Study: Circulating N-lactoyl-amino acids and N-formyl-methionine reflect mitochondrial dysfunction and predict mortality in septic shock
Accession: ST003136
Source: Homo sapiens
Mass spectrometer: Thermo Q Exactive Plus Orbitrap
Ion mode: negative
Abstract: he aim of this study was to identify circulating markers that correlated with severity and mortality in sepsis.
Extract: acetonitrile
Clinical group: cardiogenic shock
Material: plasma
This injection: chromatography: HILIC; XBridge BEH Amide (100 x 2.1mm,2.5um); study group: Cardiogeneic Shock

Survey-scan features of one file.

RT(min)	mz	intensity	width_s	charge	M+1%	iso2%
2.70	210.045	4.4e4	15	-	-	-
2.70	148.983	4.4e4	28	-	-	-
2.70	425.232	4.0e4	27	-	-	-
2.72	89.025	6.8e5	90	-	-	-
2.72	209.068	6.4e5	19	1	9	-
2.72	570.342	1.5e5	31	-	-	-
2.72	222.070	8.0e4	17	-	-	-
2.72	221.035	6.5e4	13	-	-	-
2.72	71.050	6.5e4	31	-	-	-
2.72	144.111	5.4e4	23	-	-	-
2.72	151.997	4.1e4	23	-	-	-
2.72	273.976	3.8e4	24	-	-	-
2.72	271.978	3.8e4	33	-	-	-
2.72	166.027	3.8e4	18	-	-	-
2.72	150.031	3.7e4	20	-	-	-
2.72	160.922	3.6e4	11	-	-	-
2.74	218.989	7.6e4	20	-	-	-
2.74	118.912	4.4e4	11	-	-	-
2.74	120.910	4.0e4	14	-	-	-
2.74	260.064	3.5e4	24	-	-	-
2.74	188.917	3.4e4	13	-	-	-
2.74	203.997	3.2e4	20	-	-	-
2.76	337.005	6.6e5	11	1	12	103
2.76	99.009	4.2e5	26	1	6	-
2.76	197.007	3.1e5	18	1	8	-
2.76	199.019	7.6e4	11	-	-	-
2.76	204.052	5.6e4	17	-	-	-
2.76	212.981	4.7e4	14	-	-	-
2.76	215.991	4.6e4	15	-	-	-
2.78	257.078	4.3e5	13	1	12	-
2.78	293.055	4.2e5	13	1	12	33
2.78	242.970	3.6e5	10	-	-	-
2.78	240.972	3.5e5	10	-	-	-
2.78	197.022	2.7e5	11	-	-	-
2.78	227.087	1.5e5	15	-	-	-
2.78	125.036	1.4e5	13	-	-	-
2.78	246.992	9.5e4	11	-	-	-
2.78	205.036	6.4e4	13	-	-	-
2.78	199.038	6.2e4	15	-	-	-
2.78	203.043	5.4e4	11	-	-	-
2.80	161.046	5.2e5	39	1	6	-
2.80	163.897	1.1e5	20	-	-	-
2.80	165.895	9.7e4	23	-	-	-
2.80	248.990	6.9e4	9	-	-	-
2.80	249.062	4.9e4	14	-	-	-
2.80	147.978	4.9e4	18	-	-	-
2.80	349.243	4.5e4	20	-	-	-
2.80	252.072	4.3e4	8	-	-	-
2.80	317.099	4.0e4	11	-	-	-
2.83	130.011	1.1e5	24	-	-	-
2.83	87.036	1.1e5	13	-	-	-
2.83	117.060	1.1e5	20	-	-	-
2.83	155.072	9.5e4	28	-	-	-
2.83	157.050	7.6e4	6	-	-	-
2.83	224.042	4.8e4	9	-	-	-
2.85	143.108	6.3e5	23	-	-	-
2.85	200.017	4.1e5	19	-	-	-
2.85	320.074	1.7e5	13	-	-	-
2.85	172.022	1.7e5	24	-	-	-
2.85	203.027	1.5e5	18	-	-	-
2.85	117.059	1.1e5	20	-	-	-
2.85	117.061	4.8e4	19	-	-	-
2.85	99.046	4.8e4	36	-	-	-
2.85	265.075	4.7e4	55	-	-	-
2.85	223.083	3.2e4	9	-	-	-
2.87	169.012	2.3e5	27	-	-	-
2.87	196.048	8.2e4	13	-	-	-
2.87	436.137	8.1e4	8	-	-	-
2.87	163.061	6.5e4	11	-	-	-
2.87	144.968	5.5e4	20	-	-	-
2.87	281.957	5.1e4	13	-	-	-
2.87	340.104	4.3e4	5	-	-	-
2.89	117.052	1.2e5	22	-	-	-
2.89	279.959	4.8e4	18	-	-	-
2.89	227.054	4.7e4	19	-	-	-
2.89	230.064	4.3e4	17	-	-	-
2.91	117.052	9.2e4	15	-	-	-
2.91	221.999	8.6e4	22	-	-	-
2.91	379.092	4.6e4	13	-	-	-
2.91	291.060	4.5e4	12	-	-	-
2.91	119.068	3.6e4	20	-	-	-
2.91	179.047	3.5e4	18	-	-	-
2.91	240.026	3.4e4	15	-	-	-
2.91	262.034	3.3e4	17	-	-	-
2.93	128.035	3.1e5	24	1	8	-
2.93	200.033	2.3e5	18	-	-	-
2.93	127.001	2.0e5	31	-	-	-
2.93	111.009	9.3e4	30	-	-	-
2.93	288.050	6.4e4	12	-	-	-
2.93	199.059	5.7e4	18	-	-	-
2.93	139.077	4.6e4	22	-	-	-
2.95	133.051	4.0e5	24	1	6	-
2.95	300.040	7.7e4	34	-	-	-
2.95	178.043	6.4e4	12	-	-	-
2.95	217.089	6.1e4	9	-	-	-
2.97	151.061	3.2e5	10	1	6	-
2.97	263.029	2.2e5	18	1	11	-
2.97	349.203	9.9e4	28	-	-	-
2.97	125.025	9.6e4	37	-	-	-
2.97	149.082	8.9e4	12	-	-	-
2.97	101.981	4.0e4	22	-	-	-
2.97	190.966	4.0e4	10	-	-	-
3.00	146.966	2.0e5	22	-	-	-
3.00	284.089	1.5e5	12	1	12	-
3.00	117.013	7.1e4	24	-	-	-
3.00	167.108	6.6e4	21	-	-	-
3.00	341.111	5.3e4	10	-	-	-
3.00	356.099	4.6e4	17	-	-	-
3.00	91.040	4.0e4	10	-	-	-
3.00	363.014	3.6e4	6	-	-	-
3.02	108.046	5.8e4	40	-	-	-
3.04	260.054	7.0e4	18	-	-	-
3.06	216.034	5.8e5	13	1	9	-
3.06	177.041	1.5e5	16	-	-	-
3.06	135.012	4.0e4	8	-	-	-
3.08	268.060	1.1e5	5	-	-	-
3.08	226.049	4.6e4	9	-	-	-
3.08	153.067	3.6e4	11	-	-	-
3.10	124.002	2.0e5	55	-	-	-
3.10	245.130	1.7e5	10	-	-	-
3.10	236.010	1.6e5	18	-	-	-
3.10	244.015	7.1e4	5	-	-	-
3.10	74.962	5.5e4	10	-	-	-
3.10	192.990	5.4e4	10	-	-	-
3.10	238.007	5.0e4	18	-	-	-
3.10	263.629	3.3e4	5	-	-	-
3.12	141.092	3.1e5	12	-	-	-
3.12	422.121	1.3e5	6	-	-	-
3.12	106.041	6.9e4	39	-	-	-
3.14	306.058	3.5e5	7	1	10	-
3.14	119.947	2.1e5	6	-	-	-
3.14	121.944	7.0e4	5	-	-	-
3.14	303.083	6.7e4	8	-	-	-
3.14	239.010	6.1e4	5	-	-	-
3.16	150.887	6.6e5	12	-	-	-
3.16	213.017	5.1e5	13	-	-	-
3.16	286.926	3.8e5	7	-	-	-
3.16	288.923	3.7e5	7	-	-	-
3.16	269.151	2.0e5	6	-	-	-
3.16	250.949	1.9e5	7	-	-	-
3.16	317.066	1.2e5	6	-	-	-
3.16	252.946	1.1e5	5	-	-	-
3.16	166.861	7.4e4	13	-	-	-
3.16	277.072	7.4e4	5	-	-	-
3.16	339.051	7.1e4	6	-	-	-
3.16	195.088	6.8e4	10	-	-	-
3.16	425.121	4.9e4	6	-	-	-
3.16	243.171	4.8e4	8	-	-	-
3.18	188.036	6.7e5	8	1	12	-
3.18	171.008	5.4e5	7	-	-	-
3.18	281.107	5.3e5	6	1	17	29
3.18	170.997	3.0e5	11	-	-	-
3.18	261.008	2.3e5	13	-	-	-
3.18	154.881	2.3e5	12	-	-	-
3.18	273.075	1.8e5	8	-	-	-
3.18	271.083	1.8e5	12	-	-	-
3.18	211.098	1.8e5	8	-	-	-
3.18	215.015	1.8e5	13	-	-	-
3.18	222.033	1.7e5	6	-	-	-
3.18	92.026	1.3e5	26	-	-	-
3.18	371.105	1.3e5	14	-	-	-
3.18	201.027	1.2e5	8	-	-	-
3.18	581.241	1.2e5	11	1	39	-
3.18	367.104	1.2e5	9	-	-	-
3.18	476.183	1.2e5	9	-	-	-
3.18	290.920	1.1e5	7	-	-	-
3.18	236.057	1.0e5	9	-	-	-
3.18	250.073	1.0e5	12	-	-	-
3.18	398.105	1.0e5	12	-	-	-
3.18	194.906	9.1e4	11	-	-	-
3.18	281.024	8.3e4	5	-	-	-
3.18	492.188	7.5e4	14	-	-	-
3.18	282.047	7.1e4	8	-	-	-
3.18	262.060	6.9e4	12	-	-	-
3.18	399.021	6.6e4	7	-	-	-
3.18	277.096	6.6e4	12	-	-	-
3.18	275.072	6.5e4	6	-	-	-
3.18	397.024	6.0e4	7	-	-	-
3.18	313.120	6.0e4	14	-	-	-
3.18	136.028	5.9e4	6	-	-	-
3.18	259.041	5.9e4	12	-	-	-
3.18	267.135	5.6e4	13	-	-	-
3.18	262.621	5.4e4	22	-	-	-
3.18	162.023	4.9e4	12	-	-	-
3.18	233.045	4.8e4	7	-	-	-
3.18	277.033	4.2e4	13	-	-	-
3.18	386.066	3.9e4	11	-	-	-
3.18	220.065	3.6e4	5	-	-	-
3.18	123.057	3.6e4	33	-	-	-
3.20	208.935	5.6e5	17	-	-	-
3.20	135.895	3.1e5	17	-	-	-
3.20	280.037	3.1e5	8	-	-	-
3.20	294.994	2.2e5	9	-	-	-
3.20	110.025	2.0e5	8	-	-	-
3.20	343.995	1.9e5	17	-	-	-
3.20	144.046	1.8e5	9	-	-	-
3.20	258.992	1.8e5	14	-	-	-
3.20	132.900	1.6e5	17	-	-	-
3.20	257.044	1.4e5	12	-	-	-
3.20	164.840	1.2e5	15	-	-	-
